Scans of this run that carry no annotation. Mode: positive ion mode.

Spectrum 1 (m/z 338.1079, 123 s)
strong (>30%): 338.1077 294.9156 167.0704 137.0601 312.9299
medium (5-30%): 234.1201 197.0111 276.9050 120.0823 203.0595 308.9131 199.0293 336.1859 253.0725 275.0395 217.0404 323.1550 221.0677

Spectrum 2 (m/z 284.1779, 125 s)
strong (>30%): 217.0383 235.0496 199.0290 89.0598 267.0473 193.1311 137.0588
medium (5-30%): 221.1654 265.1469 191.0590 155.0377 203.0571 249.1589 267.1616 173.0485 181.0180 221.0668 217.0755

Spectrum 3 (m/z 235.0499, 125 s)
strong (>30%): 198.9289 216.9400 187.1224 105.0334 161.0641 205.0584 219.0774
medium (5-30%): 105.0700 147.0329 121.0674 174.9888 120.0830 176.1017 217.0739 215.0196 191.0660 149.0112 191.9372

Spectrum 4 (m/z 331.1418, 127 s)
strong (>30%): 149.0597 221.0695 203.0574 105.0333
medium (5-30%): 185.0478 150.0632 137.0591 235.0496 217.0392 329.1750 201.0467 329.2050
weak (<5%): 121.0654 106.0365 283.1661 205.0927 116.0699 205.0400

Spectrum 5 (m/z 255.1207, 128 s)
strong (>30%): 234.9508 237.1596 252.9603
medium (5-30%): 193.1341 216.9414 236.9481 238.1624 235.9527 255.1199 198.9304 165.1371 191.1188 209.1629 105.0323 167.1184 173.0456 174.9855
weak (<5%): 95.0605

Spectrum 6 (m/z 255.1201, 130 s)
strong (>30%): 234.9510 237.1596 252.9600
medium (5-30%): 216.9396 193.1345 209.1629 165.1388 235.9513 238.1631 198.9304 191.1172 167.1186 211.1441 174.9836 236.9542 255.1187 137.0590 215.0224

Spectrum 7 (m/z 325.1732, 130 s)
strong (>30%): 325.1730 126.0549 130.0863 221.0688
medium (5-30%): 84.0802 203.0582 323.1459 184.0443 307.1425 305.1376 137.0599 306.1738 210.1117 291.1722 241.0786 153.0564 323.1806 86.0969

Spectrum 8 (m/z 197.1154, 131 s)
strong (>30%): 151.0399
medium (5-30%): 174.9839 156.9739 141.0540 105.0359 108.0201 176.9838 95.0502 145.0226 91.0545 140.0601 170.9602 138.9618
weak (<5%): 149.0607 106.9928 151.0743 152.0406 151.0090

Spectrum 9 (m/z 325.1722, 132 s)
strong (>30%): 325.1710 130.0869 126.0553 84.0813
medium (5-30%): 203.0577 323.1477 184.0432 137.0596 221.0718 255.1344 86.0971 192.1025 307.1529 217.0365 138.1284 116.0706 183.0627 209.0810

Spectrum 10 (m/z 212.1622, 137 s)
strong (>30%): 193.1332 165.1390
medium (5-30%): 82.0533 194.1369 95.0616 105.0326 98.0597 149.0599 84.9606 70.0662 81.0452 142.9850 109.0760 170.0937 133.9794 166.1414 116.0690 123.0900

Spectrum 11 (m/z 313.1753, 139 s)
strong (>30%): 149.0594 102.0915 251.1380
medium (5-30%): 105.0335 123.1167 313.1758 243.0536 295.1642 217.0751 269.1493 261.0631 84.0823 177.1384 115.0399 128.1065 277.1549 249.1578 223.1432

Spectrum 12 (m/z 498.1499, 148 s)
strong (>30%): 185.0804
medium (5-30%): 153.0543 186.0840 209.0803 259.0648 268.0699 403.0907 197.0804 227.0907 170.0566 154.0612 133.0491
weak (<5%): 317.0833 194.0569 251.1248 281.1004 115.0389 219.0176

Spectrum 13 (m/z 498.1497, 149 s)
strong (>30%): 185.0806
medium (5-30%): 153.0545 186.0836 268.0714 209.0805 259.0650 170.0573 403.0912 227.0909 154.0610 317.0844 197.0805
weak (<5%): 219.0168 194.0569 133.0489 115.0386 281.1016 251.1253

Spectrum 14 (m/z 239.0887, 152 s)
strong (>30%): 134.0966 175.1236 237.1570
medium (5-30%): 133.0742 106.0658 221.1283 119.0589 220.1337 105.0410 197.1296 165.1400 148.1124 163.0715 135.0927 95.0492 91.0547 107.0620 158.0969

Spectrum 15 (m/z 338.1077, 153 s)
strong (>30%): 336.2278 338.1088 121.0633 192.1020 320.1914 129.1019 203.1011 202.0950 70.0661 294.9172 163.0755 321.1770 185.0775 257.0681 336.1930 195.1099 217.1524 312.9290

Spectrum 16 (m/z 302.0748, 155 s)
strong (>30%): 159.0911 300.1989 132.0811 231.0545 188.0696 245.1043 229.0727 302.0749 144.0804 121.0637 204.0418 98.0955
medium (5-30%): 183.0773 146.0605 176.0788 247.0825 217.0730 275.1150

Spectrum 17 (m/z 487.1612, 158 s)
strong (>30%): 301.0726 209.0777
medium (5-30%): 302.0751
weak (<5%): 210.0809 303.0699 226.0250 241.1403

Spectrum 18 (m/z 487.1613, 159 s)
strong (>30%): 301.0725 209.0777
medium (5-30%): 302.0749 303.0701
weak (<5%): 210.0813 226.0245 181.0487 241.1412

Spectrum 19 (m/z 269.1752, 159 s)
strong (>30%): 251.1744
medium (5-30%): 267.1205 217.0744 133.1007 207.1460 195.0531 179.1072 233.1601 199.0632 107.0853 119.0849 147.1163 105.0696 135.0817 177.0428 173.1309 243.0532 252.1781

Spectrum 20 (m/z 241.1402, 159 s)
strong (>30%): 241.1404 217.0735 126.0534 199.0637
medium (5-30%): 195.1476 165.1391 225.1589 207.1471 152.1305 194.1187 171.0315 151.1211 179.1538 181.0527 181.1337 225.0436 215.0575 221.1645

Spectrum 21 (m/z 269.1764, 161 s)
strong (>30%): 251.1742
medium (5-30%): 207.1473 133.1004 107.0848 233.1623 95.0859 147.1162 179.1063 195.0538 93.0700 252.1781 105.0695 145.1009 217.0739 149.0968 119.0850 135.0806 81.0698

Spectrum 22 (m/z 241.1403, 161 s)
strong (>30%): 241.1400 126.0544 217.0735
medium (5-30%): 123.0801 105.0697 149.0950 199.0648 110.0583 134.0612 105.0340 135.0835 125.0930 233.0694 215.0628 195.0546 86.0991 125.0714 181.0546

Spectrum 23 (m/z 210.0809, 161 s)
strong (>30%): 151.0621 208.1333
medium (5-30%): 174.9850 164.0706 154.0736 105.0340 195.0910 184.9674 156.9722 105.0697 138.9647 84.9609 95.0588 152.0659 106.0653 134.0588 151.1230 127.0082

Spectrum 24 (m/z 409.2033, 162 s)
strong (>30%): 409.2020 391.1930 407.1882
medium (5-30%): 392.1965 343.1425 325.1314 347.1670
weak (<5%): 393.2022 345.1906 307.1222 361.1555 237.1092 261.0642 209.0782 241.1410 243.0543 406.2332 313.1356

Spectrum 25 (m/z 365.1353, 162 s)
strong (>30%): 365.1354 120.0780
medium (5-30%): 347.1649 363.2064 233.0696 362.2406 195.0961 261.0621 112.0765 363.1604 363.2425 121.0673 223.1427 217.0710 343.1419 215.0571 303.1092 362.2105

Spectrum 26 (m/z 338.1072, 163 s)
strong (>30%): 338.1085 86.0967 121.0634 336.2206 336.1837 320.1955 134.0971 245.0737 84.0808 123.0794 323.1979 151.0821 124.0755 319.1954 215.0581 108.0819 233.0698 227.0609

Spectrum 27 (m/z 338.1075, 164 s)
strong (>30%): 338.1086 98.0961 134.0968 336.1879 336.2208 319.2036 86.0978 320.1927 84.0816 336.1574 191.1182 130.0835 171.1515 136.0771 323.1904 318.2111 164.0668 121.0640

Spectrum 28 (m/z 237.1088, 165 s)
strong (>30%): 177.1374 234.9514
medium (5-30%): 135.0921 178.1404 159.0667 175.1222 136.1010 146.0957 134.0931 162.1137 149.1040 218.1529 237.1086 150.0902 150.0605 219.1458 91.0556 177.0979

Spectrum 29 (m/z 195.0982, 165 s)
strong (>30%): 120.0805 103.0542
medium (5-30%): 153.1376 136.0755 107.0500 105.0441 93.0691 121.0826 105.0700 79.0533 174.9756 91.0543 108.0797 133.1022 148.0770 108.0481 135.0412 145.0166

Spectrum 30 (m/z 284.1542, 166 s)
strong (>30%): 265.1407
medium (5-30%): 284.1546 266.1444 172.0607
weak (<5%): 195.1132 136.0759 164.0694 282.1380 215.0584 156.1392 247.1413 144.0660 233.0656 177.1018 265.1902 267.1487 121.0629 165.0879

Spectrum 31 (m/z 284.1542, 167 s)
strong (>30%): 265.1402 284.1536
medium (5-30%): 266.1430 233.0678 167.0700 215.0585
weak (<5%): 172.0592 267.1492 247.1320 163.0754 282.1380 195.1095 164.0704 195.0529 84.9597 177.0430 135.0786 136.0750

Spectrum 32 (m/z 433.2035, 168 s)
strong (>30%): 433.2022 303.0853 151.0380
medium (5-30%): 181.0499 123.0439 233.0768 164.0710 304.0882 431.2261 431.1827 139.0410 193.0479 235.1109 165.0549 431.2779 84.0797 231.0562 287.0782

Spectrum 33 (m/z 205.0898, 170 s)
strong (>30%): 163.0270 181.0371 161.0648 145.0158 119.0008 139.0508
medium (5-30%): 189.0433 100.9909 126.0427 137.0116 183.0770 148.0560 149.0954 205.0900 177.0446 113.0350 84.9610 159.0349

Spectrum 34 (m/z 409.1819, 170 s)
strong (>30%): 407.1880
medium (5-30%): 349.1821 409.1833
weak (<5%): 350.1847

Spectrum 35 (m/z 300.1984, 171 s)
strong (>30%): 202.1070 216.1223 145.0495 159.0652 143.0934 123.1173 298.1820 99.0442
medium (5-30%): 280.1715 84.0808 181.0488 285.1585 281.1847 115.0384 207.1462 102.0918 233.0694 263.1727

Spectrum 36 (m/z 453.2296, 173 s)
strong (>30%): 451.2141 453.2294 435.2193
medium (5-30%): 239.1237 225.1074 436.2236 251.1247 181.0477 450.2484 391.1917 267.1572 451.2857
weak (<5%): 270.1314 259.0880 149.0579 283.1489 265.1391 437.2208

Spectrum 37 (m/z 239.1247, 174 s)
strong (>30%): 221.1642 239.1242
medium (5-30%): 110.0840 193.1688 123.0910 222.1654 122.0597 109.0741 179.1169 237.1612
weak (<5%): 93.0688 124.0982 151.1263 195.0520 197.1268 149.1000 91.0559 179.1527

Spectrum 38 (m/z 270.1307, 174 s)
strong (>30%): 177.0421 195.0529 270.1297 251.1744 159.0340 265.1213 123.0813
medium (5-30%): 159.0668 207.1465 131.0841 233.1643 141.0235 215.0577 84.9588 268.1557 107.0512 105.0694 185.0512

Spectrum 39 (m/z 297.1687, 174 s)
strong (>30%): 297.1683
medium (5-30%): 279.1719 261.1580 295.1516 233.1654 181.0488 252.1003 142.1212
weak (<5%): 295.1160 295.2050 179.1190 121.0661 231.0524 128.1064 107.0843 205.1693 153.1398 280.1681

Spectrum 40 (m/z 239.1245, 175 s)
strong (>30%): 239.1245 221.1642 220.1321 192.1371
medium (5-30%): 109.0521 110.0831 237.1616 123.0903 193.1670 110.0582 122.0594 179.1168 151.1264 137.1057 136.0750 222.1664 207.0989 197.1280

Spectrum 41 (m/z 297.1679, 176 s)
strong (>30%): 297.1690 231.0535 279.1700 191.1539 237.1590 249.0631 102.0912 261.1587 202.1067 213.0425 295.1523
medium (5-30%): 145.0485 123.1164 219.1483 207.1477 216.1212 233.1637 84.0810

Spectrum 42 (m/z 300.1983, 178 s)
strong (>30%): 231.0534 202.1070 102.0910 249.0635 123.1167 145.0496 213.0424 216.1224
medium (5-30%): 159.0651 207.1469 84.0813 99.0439 81.0707 193.1380 195.0315 115.0380 298.1711 193.0387

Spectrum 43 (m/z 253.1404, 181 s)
strong (>30%): 253.1402 251.1245 231.0529 213.0432 148.1122 217.0729
medium (5-30%): 235.0863 251.1766 193.0379 131.0006 251.2089 199.0613 159.0791 149.0691 133.1013 108.0811 91.0555 165.1370

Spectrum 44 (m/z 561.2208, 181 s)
strong (>30%): 249.0642 337.1042 231.0531 387.1342 325.1612 235.0852
medium (5-30%): 401.1462 277.1032 401.1811 399.1655 283.1508 267.1558 323.1461 307.1144 257.1331 385.1908 279.1209 213.0429

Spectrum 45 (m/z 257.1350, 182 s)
strong (>30%): 217.0738 165.1379 184.1443 199.0641 235.0844 257.1352 166.1450 237.1956 114.1285
medium (5-30%): 181.0532 122.0843 105.0695 149.0956 121.0657 255.1125 198.1842 215.0573 81.0713

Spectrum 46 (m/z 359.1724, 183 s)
strong (>30%): 235.0845 217.0740
medium (5-30%): 199.0632 236.0871 181.0535 177.0658 218.0774 296.1380
weak (<5%): 233.0691 359.1695 163.0750 105.0334 149.0703 215.0586 200.0695 357.1866 253.0946 205.0816

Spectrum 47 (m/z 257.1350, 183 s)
strong (>30%): 217.0740 165.1378 237.1948 235.0855 166.1454 199.0643 184.1429 114.1261
medium (5-30%): 257.1337 181.0529 109.0736 151.0721 219.1851 255.1138 122.0842 81.0705 149.0960 121.0634

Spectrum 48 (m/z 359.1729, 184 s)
strong (>30%): 235.0845 217.0742 199.0637
medium (5-30%): 236.0882 218.0767 181.0524
weak (<5%): 233.0692 359.1745 253.0943 200.0679 215.0593 163.0749

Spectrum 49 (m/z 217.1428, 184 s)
strong (>30%): 199.0659 155.0683 149.0134 111.0442 181.0521 131.0000 169.0532 173.0800 122.0959 95.0610 215.0208
medium (5-30%): 83.0484 93.0713 134.0978 215.0617 105.0708 99.0442 79.0543

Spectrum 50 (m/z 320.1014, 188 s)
strong (>30%): 164.0703 159.0910 136.0755 132.0801 124.0749 144.0807
medium (5-30%): 170.0596 130.0644 160.0952 167.0702 182.0822 179.0784 98.9755 304.1868 161.1060 178.0843 305.1874 305.1362

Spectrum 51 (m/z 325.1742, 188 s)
strong (>30%): 164.0701 136.0751
medium (5-30%): 182.0808 124.0752 323.1465 165.0729
weak (<5%): 126.0905 137.0784 83.0859 323.1947

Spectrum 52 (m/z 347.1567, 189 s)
strong (>30%): 347.1558 204.0623 202.1065 293.2220 345.1412 145.0491 143.0935
medium (5-30%): 216.1235 123.1161 159.0653 256.0508 86.0957 121.0646 234.1848 294.2240 228.1217 151.0724 181.0476

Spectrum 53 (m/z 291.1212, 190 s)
strong (>30%): 291.1200
medium (5-30%): 215.0221 109.1013 197.0119 207.0530 121.0663 163.0284 173.1162 145.0509 161.0647 216.1584 155.1059 179.0025 261.1007 269.1141 123.1166 251.0801 166.0554

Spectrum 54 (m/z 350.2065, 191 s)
strong (>30%): 202.1071 145.0491 216.1219 229.0372
medium (5-30%): 123.1164 203.1096 211.0257 159.0643 149.0590 329.0664 99.0443 334.2463 143.0936 348.1590 348.1979 193.0185 81.0698 151.0373

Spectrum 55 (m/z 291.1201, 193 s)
strong (>30%): 291.1196 215.0201 91.0544 181.0484
medium (5-30%): 109.1002 197.0097 247.0847 153.0910 125.0598 179.0005 121.0645 202.1054 289.1548 211.1316 145.0490 192.1015 229.0732 131.0838

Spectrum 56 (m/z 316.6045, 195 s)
strong (>30%): 149.0591 105.0335
medium (5-30%): 249.1109 167.0697 159.0841 98.9748 187.0746 181.0492 150.0624 110.9738 151.0407 132.0814 116.9861 247.0845 146.9954 214.0130 189.0936 107.0490

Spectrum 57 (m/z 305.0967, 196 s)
strong (>30%): 164.0701 136.0753 181.0490
medium (5-30%): 138.0903 182.0536 121.0647 167.0682 237.0290 162.0910 247.0843 288.1956 289.1433 159.1156 98.9745 152.0697 229.0728 174.0662 249.1089

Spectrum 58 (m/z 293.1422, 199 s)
strong (>30%): 293.1391 185.0828 277.0967 251.0808 291.1189 207.0530 163.0275 233.0695 161.0633
medium (5-30%): 271.1299 151.0708 189.0428 183.0779 215.0216 245.0699 181.0399 277.1919 174.0727

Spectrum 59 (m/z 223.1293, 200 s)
strong (>30%): 223.1301 203.0579 185.0484 151.0674 81.0698 109.1012
medium (5-30%): 142.0641 123.0789 133.1006 162.0299 159.0316 95.0846 107.0845 115.0072 145.0159 177.0432 151.1124 189.1142

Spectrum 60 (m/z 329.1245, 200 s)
strong (>30%): 301.1315 184.0419 283.1199 247.0842 229.0738
medium (5-30%): 329.1226 319.1427 149.0588 203.0588 185.0478 302.1361 311.1149 121.0636 327.2249 265.1095 205.0750 159.0321 211.0652

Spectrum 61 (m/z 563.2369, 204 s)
strong (>30%): 319.1060 301.0954
medium (5-30%): 263.0797 245.0689 320.1091 563.2375 267.1562 302.0988 227.0588
weak (<5%): 180.1019 321.1138 264.0834

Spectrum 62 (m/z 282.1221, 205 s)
strong (>30%): 245.0690 263.0797 227.0587 125.0960
medium (5-30%): 97.1013 189.1120 189.0430 227.1272 209.0487 171.1009 171.0332 107.0850 245.1378 83.0857 246.0724 153.0216 207.0521 201.0422

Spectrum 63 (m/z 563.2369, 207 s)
strong (>30%): 319.1055 301.0962
medium (5-30%): 263.0793 245.0689 320.1077 307.1511 247.0938 291.1201 321.1302 267.1560 285.1303 180.1008 563.2406 337.1056 331.1622 302.0995
weak (<5%): 227.0585 289.0980

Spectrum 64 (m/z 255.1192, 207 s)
strong (>30%): 235.1806 253.1897 207.1842 228.0537 138.1138
medium (5-30%): 210.0440 236.1829 211.1075 151.1213 238.0393 192.0337 167.1194 126.0905 153.1396 253.1404 139.1220 247.0857 130.0645

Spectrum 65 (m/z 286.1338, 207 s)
strong (>30%): 125.0586 209.1166 251.1271
medium (5-30%): 101.0587 97.0631 123.0799 233.0707 257.0966 205.1222 191.1066 163.1116 111.0809 139.0759 215.0586 95.0854 128.0721 245.0682 119.0854

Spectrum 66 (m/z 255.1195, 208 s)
strong (>30%): 235.1790 253.1902 207.1849
medium (5-30%): 167.1183 138.1149 151.1222 236.1821 181.1338 245.0692 139.1219 93.0705 255.1186 149.0946 193.1688 211.1028 137.1042 153.1390 152.1296

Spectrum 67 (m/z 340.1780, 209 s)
strong (>30%): 338.2407 263.0782 164.0704 245.0689 136.0752 340.1819 338.1678 163.0753 320.2314 321.2185 278.2202 121.0659
medium (5-30%): 105.0343 320.1883 165.0737 323.1844 227.0579 322.2029

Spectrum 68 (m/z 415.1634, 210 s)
strong (>30%): 263.0796 245.0689 227.0584
medium (5-30%): 264.0829 246.0722 415.1628 209.0478 281.0899
weak (<5%): 189.0435 228.0617 173.0590 205.0855 217.0847 171.0325 167.0706 413.2587 265.0822

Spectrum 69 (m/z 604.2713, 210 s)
strong (>30%): 415.1635 263.0795
medium (5-30%): 245.0690 416.1669 227.0584 264.0829
weak (<5%): 433.1737 417.1677 281.0900 246.0720

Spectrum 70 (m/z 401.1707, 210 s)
strong (>30%): 211.0932 383.1638
medium (5-30%): 249.0909 337.1581 355.1689 229.0913 212.0964 247.1015 339.1733 384.1667 231.0826 365.1535 373.1808 357.1847
weak (<5%): 399.1884 381.1756 338.1618 245.0700

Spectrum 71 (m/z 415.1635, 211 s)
strong (>30%): 263.0797 245.0692 227.0587
medium (5-30%): 246.0723 264.0833 209.0477 415.1638 281.0898
weak (<5%): 189.0434 228.0623 171.0327

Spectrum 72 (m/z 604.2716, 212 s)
strong (>30%): 415.1636 263.0797 245.0691
medium (5-30%): 416.1668 227.0585 264.0831
weak (<5%): 433.1738 417.1682 281.0900 246.0723

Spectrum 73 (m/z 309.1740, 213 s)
strong (>30%): 307.1511
medium (5-30%): 126.0911 121.0649 166.0858 289.1405 83.0857 291.1668 138.0910
weak (<5%): 290.2112 122.0669 148.0750 291.2072 290.1438 293.2221 263.0777 245.0692 263.1709

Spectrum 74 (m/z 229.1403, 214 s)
strong (>30%): 229.1410
medium (5-30%): 109.1002 133.1013 93.0710 95.0857 123.0797 119.0856 97.0644 109.0654 91.0554 98.9747 121.1008 185.0681 107.0854 105.0693 189.0460 105.0354 79.0558

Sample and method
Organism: Homo sapiens
Instrument: impact
Method: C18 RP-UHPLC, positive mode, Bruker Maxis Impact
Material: Stool
Title: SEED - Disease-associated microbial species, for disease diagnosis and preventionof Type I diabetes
